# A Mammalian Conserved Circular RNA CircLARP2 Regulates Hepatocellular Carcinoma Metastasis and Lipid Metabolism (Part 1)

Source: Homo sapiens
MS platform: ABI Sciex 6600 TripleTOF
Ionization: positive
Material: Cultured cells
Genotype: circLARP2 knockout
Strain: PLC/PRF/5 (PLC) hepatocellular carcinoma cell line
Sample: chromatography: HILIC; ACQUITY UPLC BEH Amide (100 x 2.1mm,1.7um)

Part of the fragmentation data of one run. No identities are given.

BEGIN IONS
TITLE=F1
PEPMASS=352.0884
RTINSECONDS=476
70.064 33
110.067 33
134.033 33
140.087 100
148.047 33
END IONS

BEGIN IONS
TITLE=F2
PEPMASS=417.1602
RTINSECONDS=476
70.065 100
129.102 20
130.057 20
134.038 20
169.058 20
187.086 20
199.091 40
199.111 80
205.108 20
227.092 20
302.091 20
302.113 20
302.135 20
335.021 20
END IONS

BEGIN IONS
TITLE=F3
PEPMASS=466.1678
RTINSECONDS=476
68.046 17
70.062 17
84.042 17
97.030 35
134.038 17
134.976 17
136.061 17
174.040 35
181.056 52
200.933 35
213.028 17
216.986 17
245.068 52
250.085 17
256.099 35
288.065 100
312.901 17
337.071 17
391.066 17
END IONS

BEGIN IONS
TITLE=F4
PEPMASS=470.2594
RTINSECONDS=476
84.084 100
112.043 10
122.024 10
177.036 10
226.016 10
298.045 19
298.057 10
304.092 10
314.952 10
325.219 10
330.926 10
330.946 10
337.218 19
341.040 10
344.373 10
470.262 77
END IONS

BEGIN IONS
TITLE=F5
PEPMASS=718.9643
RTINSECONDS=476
86.094 7
249.053 7
314.972 71
426.986 100
427.015 34
516.076 7
602.999 7
649.021 7
666.272 7
718.962 7
END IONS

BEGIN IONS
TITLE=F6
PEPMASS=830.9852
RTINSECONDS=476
70.062 6
296.952 6
425.654 6
426.977 100
733.047 6
769.722 6
770.045 6
795.402 6
END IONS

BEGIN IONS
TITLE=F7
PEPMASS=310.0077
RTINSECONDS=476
97.030 6
98.982 3
158.983 3
176.993 100
END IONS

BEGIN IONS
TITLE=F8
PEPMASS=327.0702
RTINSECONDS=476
84.041 20
88.047 20
96.046 40
97.024 100
98.032 40
98.975 20
98.987 40
115.059 20
176.998 60
195.078 40
213.050 20
282.058 20
END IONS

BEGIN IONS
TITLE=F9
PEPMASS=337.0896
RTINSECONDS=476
70.062 12
97.022 12
108.050 24
124.041 12
125.040 12
125.076 100
125.096 12
154.086 37
182.076 12
197.095 12
204.905 24
221.106 12
END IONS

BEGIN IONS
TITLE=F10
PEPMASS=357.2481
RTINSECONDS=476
70.061 50
72.076 50
72.083 50
84.047 50
84.075 50
124.077 50
129.093 50
142.083 100
152.070 50
229.151 100
229.168 50
298.176 50
END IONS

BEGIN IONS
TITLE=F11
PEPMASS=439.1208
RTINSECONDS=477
84.052 46
126.058 15
126.069 46
128.067 15
129.096 15
130.080 15
140.078 31
147.108 15
156.078 15
168.065 15
183.079 15
183.113 15
186.089 15
200.919 15
211.127 31
227.107 31
239.099 46
239.123 100
239.132 61
281.126 31
284.065 46
421.126 31
END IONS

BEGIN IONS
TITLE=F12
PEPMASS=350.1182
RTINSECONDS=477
60.043 100
70.033 33
72.077 33
84.038 33
84.047 33
88.039 67
89.060 33
102.054 33
116.037 67
126.049 67
130.045 33
134.044 67
136.061 67
138.057 33
157.050 33
169.060 33
175.074 33
189.080 33
203.068 67
203.080 33
221.085 67
269.070 33
END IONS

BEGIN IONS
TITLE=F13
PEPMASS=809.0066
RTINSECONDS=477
97.029 53
209.049 9
274.961 35
292.982 26
307.035 18
405.008 100
484.944 18
484.971 35
484.990 35
501.018 18
501.033 9
809.006 18
END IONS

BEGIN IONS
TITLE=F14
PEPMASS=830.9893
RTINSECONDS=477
426.986 100
506.939 3
813.320 3
END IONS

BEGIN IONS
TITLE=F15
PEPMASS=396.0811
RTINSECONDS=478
97.027 33
129.109 33
138.060 33
162.057 33
166.056 100
166.076 67
184.059 33
184.078 33
184.092 33
244.084 33
246.090 33
264.126 33
END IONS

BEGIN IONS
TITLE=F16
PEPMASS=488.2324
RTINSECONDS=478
70.065 100
136.054 67
147.108 33
226.155 33
240.100 33
244.088 33
244.149 33
244.163 67
244.176 100
245.068 33
373.204 33
END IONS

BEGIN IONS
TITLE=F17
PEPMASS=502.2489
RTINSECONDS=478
70.062 100
97.026 50
129.096 50
244.180 50
258.097 50
484.232 100
484.257 50
END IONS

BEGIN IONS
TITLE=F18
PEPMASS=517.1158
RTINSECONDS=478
97.027 33
136.068 100
170.049 33
225.083 33
253.078 33
343.156 33
348.049 100
348.088 67
END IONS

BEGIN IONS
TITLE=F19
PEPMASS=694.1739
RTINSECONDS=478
70.061 25
129.102 25
436.102 50
490.097 25
565.154 75
565.178 50
619.134 50
619.158 50
649.361 25
692.118 25
694.179 100
END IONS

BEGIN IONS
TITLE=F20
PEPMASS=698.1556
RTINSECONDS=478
86.095 67
97.019 33
98.032 100
231.046 67
292.972 33
314.962 33
405.990 33
406.027 33
504.291 33
558.035 33
569.083 33
569.133 33
601.299 33
698.154 67
END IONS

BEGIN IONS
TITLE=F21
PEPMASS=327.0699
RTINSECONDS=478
71.023 20
88.051 20
97.024 20
97.033 40
98.035 100
98.042 20
98.984 40
99.070 20
115.063 40
142.054 20
END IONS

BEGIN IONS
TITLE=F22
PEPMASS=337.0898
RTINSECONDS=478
59.057 7
70.066 7
81.048 7
97.029 20
108.042 20
108.053 20
124.041 13
125.035 7
125.082 100
154.081 7
203.088 7
204.907 13
242.101 7
257.125 7
END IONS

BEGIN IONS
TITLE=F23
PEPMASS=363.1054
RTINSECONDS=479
72.080 12
97.031 12
98.019 12
133.057 12
133.075 12
134.067 25
136.064 12
143.049 12
151.101 100
167.041 12
185.050 25
193.109 12
202.104 25
230.077 12
230.090 12
230.103 12
247.109 12
247.123 25
247.132 12
266.123 12
283.132 12
363.110 25
END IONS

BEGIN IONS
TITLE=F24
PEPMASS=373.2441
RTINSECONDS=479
58.066 50
70.064 50
84.078 50
84.083 100
96.050 100
96.054 100
100.072 50
126.065 50
138.053 50
147.108 50
162.054 100
162.064 50
162.075 50
170.053 50
180.066 50
209.098 50
245.110 50
245.152 100
257.071 100
260.038 100
343.224 100
343.250 100
END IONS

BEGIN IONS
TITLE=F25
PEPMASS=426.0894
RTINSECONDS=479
96.040 8
97.034 10
114.057 24
136.068 8
141.071 6
165.066 8
169.061 8
170.042 8
186.086 25
187.072 14
196.069 6
211.067 15
214.085 100
215.055 6
215.067 13
236.093 6
247.065 9
264.096 8
265.081 10
363.051 9
409.068 13
426.092 13
END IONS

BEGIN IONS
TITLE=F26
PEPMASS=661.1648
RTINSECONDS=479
70.066 50
86.094 50
223.074 50
287.123 50
303.059 50
321.074 50
336.971 50
370.056 50
373.180 50
433.073 50
450.007 50
464.920 50
481.105 50
481.133 100
523.088 50
607.147 50
625.117 50
625.184 50
643.128 50
643.203 50
643.285 50
END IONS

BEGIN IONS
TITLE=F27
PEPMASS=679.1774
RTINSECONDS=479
176.035 33
285.037 33
355.041 33
355.063 67
397.075 67
397.098 33
433.065 33
439.092 33
460.253 33
481.068 33
481.093 100
481.117 33
481.142 67
499.101 33
505.128 33
517.127 33
517.156 33
541.123 33
559.114 67
559.147 67
661.182 67
679.185 67
END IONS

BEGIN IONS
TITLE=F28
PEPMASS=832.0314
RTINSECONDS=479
262.122 11
426.977 21
427.001 11
427.997 31
428.038 100
583.331 11
815.169 11
822.947 11
832.026 21
END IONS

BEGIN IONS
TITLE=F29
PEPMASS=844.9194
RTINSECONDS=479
72.081 50
243.136 50
413.154 50
413.179 100
441.103 50
444.239 50
470.256 50
629.827 50
667.360 50
709.386 100
787.050 50
END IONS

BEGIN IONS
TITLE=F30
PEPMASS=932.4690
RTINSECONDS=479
407.163 100
540.263 100
720.383 100
895.942 100
914.374 100
END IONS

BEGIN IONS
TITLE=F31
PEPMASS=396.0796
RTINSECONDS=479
97.026 35
130.054 18
136.058 18
166.058 100
184.067 88
184.092 18
198.079 18
208.095 18
216.072 18
244.068 18
264.075 18
END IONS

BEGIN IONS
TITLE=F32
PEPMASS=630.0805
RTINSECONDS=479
70.060 11
112.049 100
133.091 11
134.077 11
213.017 11
227.067 21
289.063 11
296.964 11
306.053 11
307.032 21
329.016 11
347.025 11
421.051 32
426.963 11
426.986 43
427.006 21
427.073 11
483.012 11
END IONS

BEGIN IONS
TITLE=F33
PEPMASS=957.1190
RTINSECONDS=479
112.055 10
152.064 10
306.051 10
612.039 10
612.081 21
692.033 10
788.056 21
788.095 21
806.063 100
806.087 51
806.167 10
846.011 10
846.048 21
846.093 21
846.113 10
846.130 21
882.913 10
903.364 10
952.466 10
957.117 79
END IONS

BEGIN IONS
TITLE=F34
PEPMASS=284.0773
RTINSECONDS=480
69.031 50
70.067 100
84.039 50
85.026 100
98.054 50
98.094 50
98.980 50
100.023 100
108.041 50
109.025 50
110.063 100
112.040 50
122.019 50
126.053 100
146.029 100
158.025 50
206.010 100
END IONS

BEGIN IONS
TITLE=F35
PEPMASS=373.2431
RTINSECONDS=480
70.068 67
84.081 33
96.052 100
100.074 100
124.051 33
126.063 33
128.078 33
129.109 33
134.072 33
141.065 33
158.082 33
158.101 33
162.063 100
198.095 33
245.149 67
258.142 33
260.029 33
314.184 33
343.234 67
343.252 33
END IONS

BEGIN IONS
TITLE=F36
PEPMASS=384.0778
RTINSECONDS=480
96.036 33
97.026 100
112.049 67
126.066 33
127.024 33
128.075 33
138.055 33
138.070 33
151.042 33
154.057 33
155.040 33
155.052 33
156.072 33
163.046 33
172.077 100
216.082 67
234.100 33
END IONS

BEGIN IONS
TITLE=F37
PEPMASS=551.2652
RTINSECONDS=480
130.080 67
147.113 67
348.182 100
348.217 33
551.260 33
END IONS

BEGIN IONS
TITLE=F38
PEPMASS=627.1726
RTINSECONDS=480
70.060 20
203.048 20
211.026 20
223.080 80
231.029 20
231.044 20
306.087 20
308.099 20
320.088 20
381.082 40
381.113 60
448.949 20
498.119 100
510.127 20
510.149 20
524.129 20
552.125 20
552.151 40
609.150 20
609.181 20
627.167 80
END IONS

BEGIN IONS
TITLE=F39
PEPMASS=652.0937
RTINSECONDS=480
97.031 25
136.058 100
152.049 25
307.025 50
330.047 25
339.058 25
443.055 50
448.976 75
449.003 25
541.011 50
643.320 25
652.086 25
END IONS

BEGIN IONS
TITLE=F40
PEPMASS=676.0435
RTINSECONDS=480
56.045 20
61.017 20
70.063 40
86.091 40
98.056 20
102.054 20
129.098 40
132.102 20
146.063 40
174.058 40
314.942 20
330.049 80
334.034 40
431.992 40
450.025 80
490.950 40
529.962 60
529.997 40
530.010 60
625.981 40
625.999 40
676.035 100
END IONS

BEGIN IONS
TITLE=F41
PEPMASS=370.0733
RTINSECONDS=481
74.024 37
84.038 19
88.030 19
98.032 19
120.008 37
122.033 56
130.048 37
138.099 19
141.038 19
146.019 19
151.988 100
154.001 37
155.080 19
158.087 37
177.992 19
184.072 37
199.063 56
202.072 56
220.075 56
231.038 56
241.028 56
249.046 37
END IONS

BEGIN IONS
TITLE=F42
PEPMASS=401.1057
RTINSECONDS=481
97.026 33
98.979 33
112.089 67
136.063 100
137.056 33
139.052 33
151.082 33
156.069 33
170.104 33
178.086 33
178.101 33
204.947 33
240.100 67
250.080 33
250.100 100
250.109 33
252.084 33
252.105 67
300.079 67
312.098 67
END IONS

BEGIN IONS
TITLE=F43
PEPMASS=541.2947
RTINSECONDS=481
44.045 33
138.052 33
155.084 33
315.196 100
315.209 67
342.097 33
355.065 33
442.946 100
442.961 67
END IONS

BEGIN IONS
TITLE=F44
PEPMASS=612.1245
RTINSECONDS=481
70.067 18
86.095 18
130.051 36
177.034 90
186.045 18
231.042 54
243.033 36
243.051 36
245.042 18
275.013 36
306.065 36
306.080 36
318.044 18
318.059 18
318.074 18
354.073 18
421.089 100
475.067 36
475.089 54
475.125 54
483.123 36
550.129 72
END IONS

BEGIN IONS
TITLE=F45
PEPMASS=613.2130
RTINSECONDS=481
130.057 3
177.032 9
179.047 8
199.071 6
204.079 5
231.046 25
235.034 6
248.082 5
274.091 5
288.065 6
306.050 4
306.070 19
308.077 6
308.087 6
340.063 8
381.104 14
484.121 100
510.127 8
538.135 24
538.168 6
556.134 5
595.136 8
END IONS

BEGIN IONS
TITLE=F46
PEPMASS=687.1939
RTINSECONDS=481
70.062 14
211.014 14
355.047 27
355.062 41
355.078 100
409.079 14
426.986 54
484.102 54
484.133 97
510.990 14
656.276 14
661.395 14
END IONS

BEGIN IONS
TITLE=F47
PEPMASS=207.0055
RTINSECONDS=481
53.039 100
81.033 100
84.044 33
107.054 33
109.030 33
124.076 33
END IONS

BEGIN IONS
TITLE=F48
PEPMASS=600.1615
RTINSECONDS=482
70.059 15
86.093 15
86.101 15
97.028 100
98.026 15
129.109 15
133.084 15
171.112 15
191.103 15
199.125 15
227.094 15
231.046 31
292.979 31
309.030 31
405.008 31
406.009 31
407.015 61
453.106 31
471.115 61
471.146 46
525.127 31
600.169 46
END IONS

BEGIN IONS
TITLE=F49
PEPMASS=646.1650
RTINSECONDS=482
72.077 33
86.093 33
130.041 33
136.064 67
176.066 33
226.064 33
227.101 33
228.127 33
238.066 100
256.067 33
256.078 33
274.083 100
274.104 100
276.144 67
277.135 33
277.154 33
330.054 33
355.068 67
421.071 67
421.083 67
484.130 67
562.115 100
END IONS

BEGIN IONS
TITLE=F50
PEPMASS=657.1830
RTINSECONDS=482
136.053 9
138.055 9
168.065 36
177.034 18
204.087 44
231.040 36
274.095 44
292.095 18
292.117 18
332.100 18
350.099 27
366.147 27
381.104 27
381.113 18
384.098 18
510.127 36
510.152 27
528.139 100
554.168 18
582.127 18
582.164 27
639.164 36
END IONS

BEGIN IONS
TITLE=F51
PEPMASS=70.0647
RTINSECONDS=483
70.061 100
70.068 100
END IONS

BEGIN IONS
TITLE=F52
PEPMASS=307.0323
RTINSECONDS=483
70.064 33
84.042 33
97.029 67
110.075 33
112.013 33
116.018 67
140.010 67
144.007 33
158.022 33
158.036 33
176.989 33
186.017 67
186.024 67
197.034 33
205.062 33
205.114 33
214.011 33
243.040 100
243.051 33
END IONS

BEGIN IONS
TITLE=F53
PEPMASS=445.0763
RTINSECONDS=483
70.068 11
73.046 6
84.056 6
97.027 11
98.983 6
129.098 6
136.058 6
152.049 6
152.078 6
171.017 6
183.018 6
195.094 6
200.050 100
225.104 11
242.061 23
242.075 11
266.073 11
284.074 17
382.054 11
400.032 11
400.054 29
400.074 11
END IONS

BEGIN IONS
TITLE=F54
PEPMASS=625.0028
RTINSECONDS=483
70.062 6
86.094 6
97.029 13
112.050 13
113.030 6
136.059 32
186.074 6
204.083 13
256.979 13
289.008 13
307.010 6
307.030 6
336.940 6
350.994 13
366.185 6
368.997 25
370.105 6
382.178 6
386.998 6
403.045 6
448.979 100
625.008 19
END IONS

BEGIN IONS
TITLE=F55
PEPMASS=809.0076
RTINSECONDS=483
97.026 71
274.961 14
274.978 29
292.970 14
292.994 14
307.015 29
307.032 43
307.047 14
405.005 100
483.002 14
484.969 43
485.009 29
END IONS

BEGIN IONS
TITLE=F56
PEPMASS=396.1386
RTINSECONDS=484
70.066 8
97.034 8
102.051 8
120.046 100
162.091 8
166.051 8
166.064 8
167.041 8
184.069 16
184.082 16
195.075 8
214.077 16
259.100 16
END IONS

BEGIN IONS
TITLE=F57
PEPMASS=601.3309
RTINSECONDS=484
70.059 7
84.048 7
97.027 7
195.100 7
213.122 34
227.105 7
292.160 7
310.177 20
407.228 100
408.034 7
472.101 7
504.260 7
504.282 20
504.304 13
END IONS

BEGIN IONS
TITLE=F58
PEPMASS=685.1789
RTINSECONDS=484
70.059 6
70.065 11
86.088 6
231.036 6
263.149 6
265.029 11
271.082 17
271.098 11
289.017 6
305.068 6
328.102 6
378.090 17
380.112 11
406.075 22
406.097 11
427.094 11
453.139 11
481.093 28
556.151 51
610.128 39
610.163 41
685.182 100
END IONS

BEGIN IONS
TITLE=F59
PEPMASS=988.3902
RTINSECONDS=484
473.207 50
685.164 100
970.431 50
982.740 50
985.252 50
END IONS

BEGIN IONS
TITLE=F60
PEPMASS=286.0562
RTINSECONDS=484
84.043 100
86.096 100
136.058 100
194.044 100
END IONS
